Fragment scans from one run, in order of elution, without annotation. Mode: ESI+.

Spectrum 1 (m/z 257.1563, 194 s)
top (above 50% of base peak)	138.0907, 154.1218, 170.0958, 200.1278
high (20-50%)	128.0808, 146.0914, 171.0919, 198.1122, 199.1222, 242.1284
mid (5-20%)	96.0426, 96.0798, 98.0589, 103.0532, 106.0645, 110.0955, 112.0749, 115.0549, 117.0693, 120.0801, 126.0657, 128.0610, 129.0691, 134.0589, 135.0919, 143.0732, 144.0792, 155.1252, 156.0798, 170.0591, 172.0763, 172.1116, 197.1405, 213.1385, 241.0962, 243.1118

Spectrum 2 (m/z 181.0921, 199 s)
top (above 50% of base peak)	125.0702
high (20-50%)	108.0805, 121.0868, 123.0678, 136.0736, 136.1108, 138.0912, 141.0458, 149.0714, 163.0866, 164.0963, 168.0720, 179.1177
mid (5-20%)	95.0735, 96.0775, 98.0599, 103.0533, 105.0680, 106.0641, 110.0592, 110.0958, 114.0374, 118.0643, 119.0850, 120.0798, 122.0603, 122.0956, 123.0910, 134.0602, 134.0954, 135.0656, 135.0913, 140.0395, 150.0773, 151.1229, 153.1026

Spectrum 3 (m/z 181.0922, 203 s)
top (above 50% of base peak)	125.0704
high (20-50%)	108.0803, 136.0752, 136.1105, 138.0907, 153.1011, 164.1074
mid (5-20%)	95.0580, 96.0434, 96.0804, 98.0581, 103.0542, 105.0452, 106.0642, 109.0757, 110.0593, 115.0533, 119.0832, 120.0808, 121.0771, 121.0860, 122.0600, 122.0878, 122.0954, 123.0665, 134.0594, 134.0952, 135.0690, 135.0901, 149.0710, 151.0852, 151.1219, 152.1061, 153.1365, 163.0874, 179.1179

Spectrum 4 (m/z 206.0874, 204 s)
top (above 50% of base peak)	108.0547
mid (5-20%)	107.0479, 118.0387, 120.0548, 133.0758, 134.0592, 162.1147, 187.0871, 203.1182
low (below 5%)	106.0639, 109.0583, 116.0488, 120.0801, 134.0819, 136.0501, 147.0775, 188.0948, 190.1233

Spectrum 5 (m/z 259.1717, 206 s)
top (above 50% of base peak)	140.1063
high (20-50%)	128.0811, 200.1279
mid (5-20%)	98.0589, 141.1095, 154.1221, 201.1312
low (below 5%)	111.0544, 125.0951

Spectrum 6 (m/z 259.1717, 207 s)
top (above 50% of base peak)	140.1063
high (20-50%)	128.0811, 200.1279
mid (5-20%)	98.0589, 141.1096, 154.1220, 201.1311
low (below 5%)	111.0541

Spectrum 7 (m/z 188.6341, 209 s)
top (above 50% of base peak)	150.0906, 164.1067
high (20-50%)	136.1111
mid (5-20%)	105.0692, 106.0641, 108.0796, 116.0484, 117.0560, 118.0639, 120.0796, 122.0589, 122.0842, 130.0655, 131.0724, 132.0793, 133.0759, 134.0594, 134.0949, 136.0755, 144.0439, 146.0961, 147.0728, 148.0750, 148.1111, 161.1084, 162.1040, 163.0867, 176.1070, 185.1084, 187.1237
low (below 5%)	107.0700, 115.0534, 119.0592, 121.0866, 135.0916, 151.1225

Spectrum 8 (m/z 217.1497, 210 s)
top (above 50% of base peak)	96.0798, 124.0747
high (20-50%)	190.1331
mid (5-20%)	97.0758, 98.0582, 103.0544, 108.0792, 109.0382, 116.0698, 120.0784, 125.0773, 132.1010, 134.0950, 162.1024, 170.0816, 188.1176, 191.0848, 196.0602
low (below 5%)	95.0660, 106.0656, 110.0217, 118.0636, 119.0587, 132.0482, 137.0683, 138.0904, 142.0875, 144.0431, 144.0785, 146.0679, 147.0732, 148.0978, 167.1176, 175.0859, 176.0779, 189.1010

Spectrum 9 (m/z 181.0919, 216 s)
top (above 50% of base peak)	125.0705
mid (5-20%)	97.0747, 98.0589, 106.0644, 108.0785, 118.0640, 120.0801, 121.0862, 122.0585, 122.0834, 133.0763, 134.0591, 134.0827, 135.0912, 136.1123, 138.0904, 139.0850, 140.0934, 141.0990, 146.0960, 149.1073, 150.1138, 153.0999, 162.1142, 164.1078, 168.1254, 179.1546
low (below 5%)	103.0527, 105.0430, 105.0689, 115.0534, 123.0683, 126.0723, 136.0744, 136.1005, 147.1024

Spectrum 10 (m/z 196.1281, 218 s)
top (above 50% of base peak)	108.0798
high (20-50%)	136.0751, 140.0698, 150.0910, 153.0781, 154.0854, 164.1070
mid (5-20%)	96.0795, 98.0588, 105.0689, 106.0642, 107.0717, 107.0842, 109.0838, 110.0594, 111.0431, 120.0798, 122.0590, 124.0750, 126.0536, 133.1004, 134.0591, 134.0957, 135.1032, 136.1109, 148.1114, 150.1266, 152.0698, 165.1102, 167.1537, 176.1072, 178.1220
low (below 5%)	118.0647, 122.0955, 148.0756, 152.1059

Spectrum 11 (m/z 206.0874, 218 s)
top (above 50% of base peak)	108.0546
mid (5-20%)	109.0579, 118.0393, 120.0549, 147.0787
low (below 5%)	133.0756, 146.0705, 160.0862, 162.1024

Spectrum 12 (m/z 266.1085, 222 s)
top (above 50% of base peak)	120.0800
high (20-50%)	116.0699
mid (5-20%)	103.0533, 110.0606, 121.0825, 128.0696, 142.0858, 150.0905, 164.1063
low (below 5%)	98.0587, 100.0739, 118.0647, 129.0698, 134.0959, 135.0913, 136.0742, 159.0901, 193.1336, 210.1129

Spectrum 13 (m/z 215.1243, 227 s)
top (above 50% of base peak)	124.0751, 167.0599
high (20-50%)	96.0797, 128.0702, 170.0805, 176.0707, 185.0708, 193.1341, 194.0811, 197.1078, 211.1411
mid (5-20%)	97.0752, 98.0594, 104.0514, 110.0576, 114.0906, 118.0644, 120.0802, 123.0794, 125.0779, 128.0524, 142.0861, 150.0907, 164.1070, 166.0872, 167.0935, 167.1538, 168.0637, 172.1123, 186.0957, 194.1373, 195.0559, 198.1086, 200.1063, 212.0919, 213.0664

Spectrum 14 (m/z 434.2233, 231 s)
top (above 50% of base peak)	128.0699, 170.0811, 188.0916
high (20-50%)	146.0808, 247.1438
mid (5-20%)	100.0744, 102.0536, 110.0593, 111.0428, 129.0724, 129.1019, 136.0759, 171.0842
low (below 5%)	116.0703, 152.0713, 189.0960, 193.1333, 248.1476

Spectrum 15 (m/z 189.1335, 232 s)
top (above 50% of base peak)	164.1070
high (20-50%)	120.0797, 144.0435, 150.0908, 161.1072
mid (5-20%)	103.0531, 105.0686, 106.0643, 108.0796, 115.0533, 116.0486, 117.0558, 118.0639, 121.0866, 122.0597, 122.0953, 130.0635, 132.0803, 133.0760, 134.0958, 135.0915, 136.1109, 144.0797, 146.0951, 147.0910, 148.0749, 148.1111, 159.0920, 160.1117, 163.0870, 165.1100, 172.1118, 176.1074, 187.1225
low (below 5%)	136.0752, 145.0774

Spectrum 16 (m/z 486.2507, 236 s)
top (above 50% of base peak)	120.0799, 217.1331, 244.1289, 245.1284, 341.1817
high (20-50%)	147.0757
mid (5-20%)	98.0590, 126.0540, 130.0489, 213.1234, 218.1358, 227.1024, 246.1322, 342.1830
low (below 5%)	110.0709, 121.0829, 129.1016, 195.1136

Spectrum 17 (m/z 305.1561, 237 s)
top (above 50% of base peak)	187.1188, 305.1606
high (20-50%)	110.0702, 112.0861, 128.0704, 170.0924
mid (5-20%)	96.0434, 98.0688, 100.0740, 120.0801, 129.1012, 130.0653, 130.0847, 136.0749, 139.0853, 155.0932, 171.0974, 273.1342, 287.1504
low (below 5%)	96.0803, 108.0557, 127.0963, 129.0710, 130.0491, 132.0811, 140.0698, 142.0850, 145.0968, 146.0947, 151.0855, 156.0795, 165.1387, 179.1188, 181.1353, 188.1198, 262.1896

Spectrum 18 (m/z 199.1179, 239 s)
top (above 50% of base peak)	157.0758, 158.0835
high (20-50%)	103.0532, 118.0642
mid (5-20%)	104.0490, 117.0565, 130.0648, 145.0750, 159.0872, 171.0916, 183.0914, 184.0987
low (below 5%)	119.0669

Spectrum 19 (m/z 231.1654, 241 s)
top (above 50% of base peak)	146.1172
mid (5-20%)	95.0233, 97.0628, 104.0487, 110.0699, 115.0530, 118.0636, 128.0699, 129.1028, 133.0745, 134.0924, 136.0753, 142.1211, 144.0775, 147.1213, 152.1420, 154.0661, 155.0650, 156.1372, 161.1087, 174.1155, 181.0758, 181.1000, 182.0801, 186.0894, 193.1336, 199.0867, 203.1538
low (below 5%)	96.0443, 96.0808, 112.0737, 117.0576, 120.0796, 129.0702, 145.0637, 183.0916

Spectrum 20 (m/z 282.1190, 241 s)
top (above 50% of base peak)	114.0907, 157.0755, 238.1337, 264.1130, 267.1129
high (20-50%)	101.0589, 130.0649, 191.0854, 192.0926, 220.0880
mid (5-20%)	96.0795, 108.0806, 110.0700, 116.0697, 120.0807, 128.0697, 129.1018, 155.0602, 158.0799, 184.1112, 193.0964, 196.0866, 197.0954, 202.0777, 203.0840, 205.0997, 211.1209, 212.1068, 214.1075, 222.0654, 223.0745, 236.1181, 239.1365, 252.1348, 265.1167, 268.1146

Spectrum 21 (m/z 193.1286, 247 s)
top (above 50% of base peak)	164.1070
high (20-50%)	150.0909
mid (5-20%)	105.0686, 106.0642, 108.0798, 120.0801, 122.0592, 134.0955, 136.0754, 136.1118, 148.1115, 163.0868, 165.1095, 176.1071
low (below 5%)	121.0867, 122.0958, 132.0804, 148.0749, 149.1075, 151.0938, 151.1224, 191.1180

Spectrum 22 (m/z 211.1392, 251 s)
top (above 50% of base peak)	98.0589, 154.0732
high (20-50%)	114.0903, 115.0536, 128.0616, 138.1271, 143.0849, 183.1491
mid (5-20%)	99.0621, 110.0593, 112.0257, 127.0855, 129.0693, 137.0706, 139.1304, 142.0645, 153.0659, 155.0764, 155.1540, 170.0966, 193.1340
low (below 5%)	113.0700, 116.0605, 125.0702, 126.0412, 126.0777, 168.0808, 184.1524, 194.1183

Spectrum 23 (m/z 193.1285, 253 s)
top (above 50% of base peak)	164.1070
high (20-50%)	150.0909
mid (5-20%)	108.0798, 120.0800, 122.0593, 134.0963, 136.1116, 148.1116, 165.1093, 176.1072
low (below 5%)	105.0691, 106.0642, 121.0869, 122.0950, 132.0800, 136.0749, 148.0751, 151.0936, 163.0866

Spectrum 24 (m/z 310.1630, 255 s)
top (above 50% of base peak)	104.0517, 244.1654
high (20-50%)	147.1122, 217.1334
mid (5-20%)	120.0798, 129.1015, 130.0854, 226.1549, 245.1288, 245.1487, 245.1681
low (below 5%)	101.1062, 105.0544, 106.0476, 218.1366, 286.1657

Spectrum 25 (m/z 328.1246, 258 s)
top (above 50% of base peak)	249.1021
high (20-50%)	195.0916, 221.0708, 221.1071, 223.0864, 223.1228, 247.0867, 266.1288
mid (5-20%)	168.0804, 193.0761, 194.0954, 206.0840, 208.0630, 211.0866, 219.0550, 219.0915, 222.0749, 222.1111, 224.0900, 240.1498, 249.0658, 250.1052, 267.1146, 275.0815, 292.1082, 293.0924
low (below 5%)	196.0955, 204.0803, 207.0907, 224.1260, 247.0499, 248.0910, 265.0605, 267.0766, 267.1293, 284.1397

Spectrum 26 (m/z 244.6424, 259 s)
top (above 50% of base peak)	103.0533, 201.1384, 227.1183
high (20-50%)	118.0645, 120.0798, 130.0646, 145.0756, 146.1171, 186.1276, 199.1227
mid (5-20%)	104.0545, 106.0640, 117.0569, 117.0689, 130.0844, 132.0805, 142.1219, 144.0658, 144.0803, 146.0593, 146.0791, 156.0805, 158.0834, 159.0918, 184.1127, 188.0705, 200.1271, 202.1420, 203.1516, 218.1170, 228.1210, 229.1349, 230.1185
low (below 5%)	119.0700, 170.0963, 170.1171

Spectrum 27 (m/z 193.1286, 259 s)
top (above 50% of base peak)	164.1069
high (20-50%)	150.0907
mid (5-20%)	105.0687, 108.0796, 120.0801, 122.0592, 134.0956, 136.0750, 136.1114, 148.1113, 165.1094, 176.1069
low (below 5%)	106.0642, 122.0949, 148.0749, 151.0936, 151.1224, 163.0865

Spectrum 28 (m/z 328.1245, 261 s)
top (above 50% of base peak)	249.1021
high (20-50%)	195.0917, 221.0710, 221.1073, 223.0865, 223.1226, 266.1287
mid (5-20%)	193.0758, 194.0954, 206.0844, 208.0633, 219.0916, 222.0750, 224.0897, 224.1263, 240.1492, 247.0866, 249.0657, 250.1054, 267.1138, 275.0818, 292.1080, 293.0922
low (below 5%)	168.0807, 204.0805, 207.0914, 211.0867, 219.0550, 222.1107, 247.0500, 248.0913, 265.0608, 267.0764, 267.1297, 284.1392

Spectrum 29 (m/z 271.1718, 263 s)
top (above 50% of base peak)	96.0432, 152.1066, 164.1071, 193.1337, 212.1282
high (20-50%)	150.0910
mid (5-20%)	110.0598, 126.0656, 128.1060, 130.0646, 136.0748, 144.0448, 146.1165, 153.1097, 154.0642, 154.1217, 157.0762, 165.1092, 169.0758, 176.1069, 182.0614, 194.1371, 196.0860, 207.0797, 211.1553, 213.1308, 214.0858, 214.1435, 222.1031, 224.0821, 236.0814, 237.0897, 252.0769, 252.1131, 258.1610
low (below 5%)	213.1017

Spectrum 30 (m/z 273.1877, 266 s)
top (above 50% of base peak)	128.0811, 154.1221, 214.1436
mid (5-20%)	97.0635, 98.0590, 111.0543, 129.0891, 155.1252, 164.1068, 193.1334, 215.1473, 273.1918
low (below 5%)	112.0747, 150.0906

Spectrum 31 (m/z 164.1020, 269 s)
top (above 50% of base peak)	108.0790, 120.0799, 136.1112
high (20-50%)	95.0638, 104.0479, 105.0434, 105.0712, 107.0576, 115.0526, 116.0488, 117.0566, 121.0760, 121.0880, 130.0631, 131.0565, 133.0780, 134.0969, 136.0743, 145.0826, 149.1073
mid (5-20%)	95.9876, 96.0839, 99.0481, 105.0550, 106.0634, 110.0941, 123.0818, 127.0390, 129.0618, 131.0877, 132.0556, 137.0759, 139.0750, 148.0893, 155.0617, 162.1025

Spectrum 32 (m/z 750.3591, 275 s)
top (above 50% of base peak)	314.1710
mid (5-20%)	217.1190, 227.0658, 315.1739, 324.1188, 332.1455, 437.2026
low (below 5%)	227.1022, 244.1293, 244.1651, 296.1248, 409.2076, 413.2383, 750.3652

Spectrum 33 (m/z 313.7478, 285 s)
top (above 50% of base peak)	114.0903, 142.0858, 311.1963
high (20-50%)	188.1757, 213.1596
mid (5-20%)	98.0701, 108.0795, 115.0940, 120.0789, 143.0880, 150.1288, 154.0860, 156.1376, 171.1490, 179.0760, 185.1651, 196.1336, 197.1647, 214.1630, 220.1671, 221.2014, 227.1759, 242.1654, 269.1329, 301.2603, 310.1852, 312.1990, 313.7521
low (below 5%)	110.0956, 128.0690, 136.0747, 138.1286, 153.1015, 186.1686, 198.1507, 267.2059

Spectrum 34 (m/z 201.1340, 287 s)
top (above 50% of base peak)	118.0642, 171.0916, 172.0989
high (20-50%)	145.0752
mid (5-20%)	103.0523, 106.0617, 117.0557, 119.0670, 132.0800, 154.0725, 154.1218, 199.1237
low (below 5%)	111.0555, 115.0539, 124.1151, 125.0694, 130.0643, 133.0766, 151.0453, 155.0591, 156.1393, 157.0765, 158.0823, 159.0914, 167.0684, 182.1182

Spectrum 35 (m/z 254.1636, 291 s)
top (above 50% of base peak)	252.1134
high (20-50%)	153.1383, 213.1597, 224.1182
mid (5-20%)	130.0646, 159.0914, 188.0700, 195.0917, 210.0764, 214.1629, 225.1219
low (below 5%)	97.0750, 111.0906, 112.0853, 126.1017, 132.0798, 146.0598, 170.0597, 196.0878, 213.0479

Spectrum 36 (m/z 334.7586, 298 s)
top (above 50% of base peak)	114.0905, 142.0858, 213.1607
high (20-50%)	185.1647, 201.1235, 326.2452
mid (5-20%)	115.0937, 143.0893, 167.0816, 212.1031, 214.1637, 229.1549, 230.1975, 327.2479, 334.7632
low (below 5%)	100.0746, 131.1285, 156.1016, 184.1079, 186.1678

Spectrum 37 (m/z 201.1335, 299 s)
top (above 50% of base peak)	158.0840
high (20-50%)	118.0642
mid (5-20%)	117.0563, 130.0647, 145.0753, 157.0761, 159.0875
low (below 5%)	104.0485, 119.0677

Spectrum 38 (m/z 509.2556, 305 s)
top (above 50% of base peak)	213.1234
mid (5-20%)	116.0700, 170.0812, 214.1265, 215.1385, 229.1550, 269.1495
low (below 5%)	136.0752, 297.1444

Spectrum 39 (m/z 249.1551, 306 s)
top (above 50% of base peak)	156.0806, 184.1128
high (20-50%)	120.0790, 157.0844, 193.1702
mid (5-20%)	98.0592, 103.0522, 105.0330, 115.0525, 118.0647, 128.0591, 129.0689, 130.0666, 131.0495, 132.0800, 135.0918, 141.0700, 143.0717, 147.0544, 147.0907, 149.1064, 154.0712, 163.1209, 165.1022, 167.0854, 168.0819, 169.0909, 177.1024, 185.1161, 201.1385, 202.1405, 203.1559, 225.1393, 234.1475, 235.1808, 246.1945

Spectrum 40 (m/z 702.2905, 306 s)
top (above 50% of base peak)	227.1025, 331.1295, 359.1233, 430.1973, 458.1918, 587.2354
high (20-50%)	116.0698, 211.1447, 229.1545, 234.0767, 244.1295, 259.1441, 439.2902, 559.2410, 588.2380
mid (5-20%)	169.1338, 183.1493, 213.1241, 228.1055, 230.1228, 245.1135, 285.1234, 287.1398, 313.1176, 324.2282, 326.1704, 326.2083, 332.1336, 360.1278, 386.2084, 428.2129, 431.1999, 440.2946, 459.1955, 515.2506, 702.2969

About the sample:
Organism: Photorhabdus or Xenorhabdus
Mass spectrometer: impact
Preparation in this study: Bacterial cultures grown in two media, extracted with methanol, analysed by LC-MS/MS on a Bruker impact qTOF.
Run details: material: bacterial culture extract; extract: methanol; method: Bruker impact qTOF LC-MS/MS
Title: PhotoXeno Thai screen
MassIVE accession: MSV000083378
